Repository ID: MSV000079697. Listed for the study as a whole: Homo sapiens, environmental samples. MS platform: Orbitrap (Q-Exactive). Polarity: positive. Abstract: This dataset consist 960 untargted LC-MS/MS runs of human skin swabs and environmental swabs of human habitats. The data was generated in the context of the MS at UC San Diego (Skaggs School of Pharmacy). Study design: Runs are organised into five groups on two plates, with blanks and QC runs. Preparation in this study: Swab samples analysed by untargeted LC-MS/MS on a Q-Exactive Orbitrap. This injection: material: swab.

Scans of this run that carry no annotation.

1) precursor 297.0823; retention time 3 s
89.8863:3 91.0581:22 225.0459:12 241.7711:3 256.9003:3 261.1201:3 267.0038:29 268.0015:6 281.0561:26 282.0540:6 283.0297:100 284.0317:28 285.0309:10

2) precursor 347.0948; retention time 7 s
130.9896:4 152.8840:5 227.0256:17 229.0014:41 247.0159:14 271.0266:33 272.0303:7 287.0586:100 288.0606:30 289.0589:5

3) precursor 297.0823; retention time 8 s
91.0578:18 186.9429:3 225.0464:10 226.0453:2 229.0025:2 265.0245:3 266.9986:28 268.0009:6 281.0564:25 282.0551:6 283.0018:6 283.0299:100 284.0307:33 285.0334:12

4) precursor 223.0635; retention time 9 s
89.0609:11 95.0867:6 105.0349:15 105.0713:5 107.0869:5 123.1186:5 149.0256:33 149.0976:4 177.0552:8 177.1295:5 205.1244:4 207.0347:11 209.0135:11 223.0671:100

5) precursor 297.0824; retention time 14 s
91.0579:24 97.1026:2 225.0433:13 265.0230:6 266.9987:30 268.0036:6 269.0017:3 281.0504:30 282.0560:8 283.0018:5 283.0299:100 284.0307:33 285.0288:10

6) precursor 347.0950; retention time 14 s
190.2349:4 199.2492:3 227.0251:14 229.0013:46 230.0037:4 247.0154:5 271.0280:37 272.0310:6 287.0583:100 288.0591:32 289.0615:7

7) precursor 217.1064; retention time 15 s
83.0505:12 87.0451:7 89.0245:4 89.0613:14 101.0614:14 111.0456:58 129.0563:18 130.0337:14 155.0702:78 156.0750:6 173.0809:70 199.0982:5 202.0798:12 217.1047:100

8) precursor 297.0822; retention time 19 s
91.0589:22 225.0425:13 265.0247:3 266.9992:27 268.0047:7 281.0561:22 282.0560:10 283.0301:100 284.0309:31 285.0300:11

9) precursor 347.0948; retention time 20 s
157.0219:5 227.0249:22 229.0016:48 230.0055:6 247.0155:20 271.0272:54 272.0323:9 287.0582:100 288.0647:33 289.0596:8

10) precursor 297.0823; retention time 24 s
83.0869:2 91.0589:19 225.0466:8 265.0236:7 266.9989:30 268.0043:7 281.0238:3 281.0563:28 282.0562:8 283.0300:100 284.0308:28 285.0333:11

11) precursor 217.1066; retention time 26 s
83.0504:21 87.0454:16 89.0610:7 101.0610:9 111.0443:55 129.0564:27 129.0709:13 130.0339:7 155.0724:81 173.0810:99 199.0987:7 202.0812:17 203.1446:7 217.1044:100

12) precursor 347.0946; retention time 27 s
81.0711:4 109.8909:4 227.0256:19 229.0012:43 241.1463:4 247.0142:7 271.0268:46 272.0331:5 287.0580:100 288.0653:35 289.0605:4 290.3520:5 315.3360:4 327.6660:4

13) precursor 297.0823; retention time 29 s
91.0580:22 225.0465:15 227.0239:2 265.0232:3 266.9987:30 268.0009:5 281.0506:27 282.0558:8 283.0018:5 283.0298:100 284.0304:39 285.0286:11

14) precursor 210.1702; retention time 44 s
95.0866:6 99.9883:7 105.0340:13 128.9880:8 149.0598:15 151.0412:7 167.0732:8 170.9987:10 174.9918:18 183.9996:8 189.0070:97 193.0021:16 200.9216:9 207.0177:100

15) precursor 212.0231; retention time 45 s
88.0772:11 99.9881:5 116.9678:10 128.9872:7 130.9821:40 166.9839:11 167.0724:11 170.9977:5 174.9913:19 184.9925:94 189.0069:100 193.0050:17 207.0176:100 208.0239:8

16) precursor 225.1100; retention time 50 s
84.0459:29 90.9778:15 96.0821:19 109.1026:10 114.0925:17 116.0724:46 144.1035:10 162.0935:26 203.0032:22 203.9416:25 208.9474:18 209.0947:11 209.1659:36 225.1097:100

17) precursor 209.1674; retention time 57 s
84.0821:16 96.0823:16 105.0350:22 121.0665:16 129.1037:18 149.0598:39 183.0131:28 185.9302:15 187.0306:91 190.9372:17 192.1019:24 200.9215:35 203.9384:33 205.0383:100

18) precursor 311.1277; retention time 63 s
84.9602:13 170.0486:2 188.0594:8 198.0435:14 206.0699:3 216.0543:100 217.0577:9 234.0648:23 311.1275:6

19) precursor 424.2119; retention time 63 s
84.9602:6 188.0596:4 198.0435:16 216.0543:100 217.0577:10 234.0648:23 235.0682:2 311.1276:42 312.1307:8 329.1387:5

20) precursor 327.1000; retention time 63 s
170.0263:12 186.0240:9 188.0368:13 204.0321:6 214.0162:22 216.0544:11 232.0266:30 232.9282:10 250.9385:7 281.0998:5 299.0735:5 299.1051:100 300.1080:22 301.1065:6

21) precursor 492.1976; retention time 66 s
172.0464:7 190.0550:95 208.0658:65 283.1331:52 284.0416:54 284.1406:7 285.1286:59 286.1349:7 301.1474:11 302.0520:35 303.1387:35 379.1152:100 380.1247:16 397.1253:29

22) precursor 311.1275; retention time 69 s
84.9602:14 188.0594:8 198.0435:13 206.0699:3 216.0543:100 217.0576:10 234.0647:24 235.0679:3 311.1273:6

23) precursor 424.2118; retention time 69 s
84.9611:5 188.0594:4 198.0468:16 216.0543:100 217.0577:9 234.0648:24 235.0721:2 311.0948:2 311.1277:43 312.1311:8 329.1377:5

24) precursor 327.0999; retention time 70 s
84.9611:8 89.0609:4 170.0285:11 176.9401:4 186.0241:9 188.0390:8 214.0160:23 216.0542:22 232.0265:31 232.9283:44 250.9428:29 281.0992:8 299.1050:100 300.1072:18

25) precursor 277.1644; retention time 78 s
114.1043:33 120.0821:4 131.1308:7 147.0442:100 148.0495:15 149.0254:84 213.9252:6 217.1359:7 218.1198:7 235.1510:5 235.1732:20 253.8854:6 254.9135:5 260.1439:15

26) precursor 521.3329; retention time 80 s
80.8830:3 85.0295:8 102.0917:64 127.0404:4 145.0506:4 163.9107:4 182.0459:4 286.9427:4 302.2013:14 305.0668:4 467.3634:4 485.3585:100 486.3606:37

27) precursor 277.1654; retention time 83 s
114.1029:40 115.0877:4 131.1308:6 147.0459:100 148.0492:9 149.0234:60 213.9248:4 218.1195:5 235.1496:4 235.1690:18 236.1758:3 253.8829:5 254.9137:3 260.1405:17

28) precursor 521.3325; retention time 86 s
84.0821:2 85.0297:3 102.0918:63 123.1179:3 130.1598:3 167.0866:2 267.2184:2 301.0597:3 302.2013:15 336.7554:3 485.3586:100 486.3607:30

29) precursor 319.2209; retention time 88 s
84.0819:6 85.0659:6 123.1185:5 159.0672:12 160.0701:7 161.0723:20 176.0936:7 177.0975:14 178.0990:20 216.1230:27 217.1267:56 218.1282:100 219.1313:28 319.2202:73

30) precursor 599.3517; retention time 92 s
102.0918:73 103.0959:5 123.1178:5 128.1086:2 157.9197:2 302.2015:12 485.2943:4 485.3584:100 486.3618:31 487.3704:5

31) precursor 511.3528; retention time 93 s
84.0777:4 84.0823:18 102.0927:12 123.1182:5 128.0893:19 148.9686:3 154.1048:4 166.1615:7 328.1984:15 511.3552:100

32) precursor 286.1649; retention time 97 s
81.0712:3 86.0615:52 86.0978:7 97.0661:4 100.0772:31 112.0773:13 123.1186:9 138.1294:10 139.1130:3 145.0513:8 156.1399:4 162.0761:50 168.1382:100 169.1418:14

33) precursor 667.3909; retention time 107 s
84.0820:2 102.0918:62 103.0964:3 123.1186:10 128.1081:2 316.2119:100 317.2153:17

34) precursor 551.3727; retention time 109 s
84.0819:2 86.0980:2 102.0919:11 112.0174:1 128.1088:8 184.1715:2 250.1804:3 307.1076:2 368.2040:35 369.2141:6 551.3662:100

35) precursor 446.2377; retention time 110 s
81.0710:6 84.0816:7 86.0978:19 91.0587:6 102.0925:6 123.1187:31 129.1036:6 145.0499:27 189.0780:11 202.1074:100 203.1137:11 246.1334:58 247.1394:7 446.2393:71

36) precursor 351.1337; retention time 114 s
86.0975:3 131.0026:3 133.0188:5 189.0463:7 207.0569:7 221.0727:6 229.0776:2 230.1430:5 245.0739:6 247.0851:26 265.0959:16 305.1268:100 306.1309:15 323.1371:18

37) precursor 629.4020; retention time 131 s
81.0711:2 84.0820:4 102.0918:100 103.0962:5 123.1184:11 128.1087:8 184.1724:7 202.1091:2 246.1336:23 247.1406:2 429.2990:3 446.2458:7 629.4008:65

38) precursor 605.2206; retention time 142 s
86.0975:2 101.0722:1 127.9297:1 128.9319:1 184.0624:1 267.7584:1 445.1914:2 605.2203:100

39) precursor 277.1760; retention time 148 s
81.0713:24 99.0444:44 102.0928:22 115.0408:19 123.1187:47 145.0495:100 149.0233:92 159.0651:43 171.1253:60 202.1073:38 216.1269:20 221.1158:40 235.1718:17 258.1736:23

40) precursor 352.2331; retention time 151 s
84.0821:23 95.0870:19 97.0663:62 99.0453:41 101.0614:60 102.0930:48 113.0613:100 121.1024:16 123.0821:18 123.1179:15 138.0926:22 143.0957:17 230.1436:68 352.2381:58

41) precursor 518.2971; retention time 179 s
81.0712:6 84.0822:5 89.0607:2 102.0918:100 103.0961:7 123.1185:13 124.1217:2 128.1082:2 146.1198:6 167.0570:2 173.0811:11 184.1713:2 299.0676:6 518.2980:32

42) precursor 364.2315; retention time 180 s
81.0712:56 97.0663:81 99.0457:75 99.0817:30 101.0608:30 102.0929:61 123.0814:44 123.1170:100 149.0247:26 202.1103:55 206.9320:58 216.1246:25 224.9415:43 364.2358:30

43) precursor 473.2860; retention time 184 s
84.0818:8 89.0611:23 102.0918:100 103.0767:5 123.0817:4 123.1186:24 125.0977:15 133.0663:5 133.0870:9 153.0924:6 258.1727:6 260.1534:5 330.1272:5 473.2848:49

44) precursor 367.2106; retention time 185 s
95.0868:8 99.0451:12 102.0924:7 123.0431:8 123.0819:7 123.1183:7 177.0918:15 181.0851:7 202.1092:8 237.1132:20 251.1262:25 309.1720:15 349.2045:7 367.2090:100

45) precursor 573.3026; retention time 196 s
81.0708:5 84.0819:3 99.0454:4 102.0931:9 123.1171:21 125.0974:5 145.0497:24 162.0781:2 202.1105:100 203.1126:5 216.1261:7 228.1256:4 373.2004:3 573.3022:34

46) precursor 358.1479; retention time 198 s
99.0454:5 102.0927:6 107.0867:3 123.0822:6 123.1185:5 155.0316:9 211.0608:15 255.0837:44 256.0919:8 311.1122:4 311.1463:100 312.1492:18 313.1301:8 358.1477:29

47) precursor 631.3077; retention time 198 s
81.0706:13 84.0822:7 99.0453:6 102.0929:10 123.1185:29 125.0977:17 202.1080:13 203.0554:18 260.1127:100 261.1160:12 326.1991:3 373.1977:28 374.2075:7 631.3067:33

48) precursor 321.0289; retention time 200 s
84.9603:100 85.0660:16 97.0661:15 99.0819:20 101.0614:18 102.0924:14 102.9718:18 123.1180:12 127.0771:18 131.0501:15 145.0185:15 163.0301:18 249.0080:33 321.0280:77

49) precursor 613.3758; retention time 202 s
81.0713:6 84.0822:7 102.0918:100 103.0964:6 123.1185:21 128.1083:4 168.1405:7 184.1721:3 312.1802:11 613.3699:49

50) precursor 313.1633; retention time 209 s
81.0712:13 83.0871:13 102.0930:17 105.0348:7 123.0434:27 123.1187:23 124.1139:11 136.1135:7 137.0594:20 149.0599:100 197.0815:22 239.1279:10 248.9045:12 313.1673:31

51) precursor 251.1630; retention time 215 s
81.0710:9 95.0871:17 99.9883:8 107.0873:21 109.1026:9 111.0821:22 119.0870:7 123.0811:30 123.1188:21 125.0975:8 133.1028:9 133.9712:8 233.1559:16 251.1618:100

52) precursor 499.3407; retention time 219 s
81.0712:6 84.0820:4 102.0918:100 103.0965:7 123.1186:19 128.1087:6 184.1718:4 499.3393:27

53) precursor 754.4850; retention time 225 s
81.0713:7 84.0822:11 102.0918:100 123.1186:27 128.1082:6 166.1613:7 184.1699:12 202.1075:28 324.2224:10 371.2166:14 385.2693:24 386.2800:7 453.3036:3 754.4844:50

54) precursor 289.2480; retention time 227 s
81.0709:4 90.9773:32 95.0870:5 102.0927:9 123.1186:12 145.0509:9 158.9658:4 166.0994:8 180.1771:11 202.1104:13 220.9380:10 226.1801:100 227.1833:16 244.1931:5

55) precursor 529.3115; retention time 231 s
81.0706:13 84.0457:6 85.0663:6 102.0928:8 123.1186:23 203.0549:9 220.0817:15 260.1125:39 342.1964:6 382.2210:19 389.1924:13 429.2232:52 430.2265:14 529.3113:100

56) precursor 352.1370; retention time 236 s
81.0712:28 84.0819:10 99.0455:11 102.0919:58 107.0870:8 123.1186:70 148.0890:10 183.0265:100 193.1400:19 202.1074:40 230.1399:72 234.1808:9 305.1364:68 306.1445:9

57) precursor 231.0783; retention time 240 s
83.0504:5 84.9612:11 91.0552:6 93.0711:4 100.0405:4 121.1027:5 133.0666:16 148.0880:5 149.1344:11 175.0156:100 176.0204:7 176.9396:4 212.1647:29 213.1715:9

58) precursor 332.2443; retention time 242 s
81.0711:9 83.0505:6 95.0866:8 97.0661:9 99.0454:7 105.0353:7 107.0868:10 121.1025:6 123.0820:8 123.1181:12 147.1187:6 149.0597:100 150.0649:11 202.1098:8

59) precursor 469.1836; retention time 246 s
81.0711:2 84.0820:2 100.0770:2 102.0929:11 123.1185:6 133.0650:16 184.1721:2 301.1069:2 303.1259:2 308.6692:1 319.1217:8 451.1716:9 452.1852:6 469.1831:100

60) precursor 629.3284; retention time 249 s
81.0713:15 84.0820:14 102.0930:16 123.1185:40 145.0513:22 202.1071:100 203.0574:7 203.1134:5 203.2433:4 260.1130:56 261.1205:5 506.3100:5 559.0997:4 629.3256:39
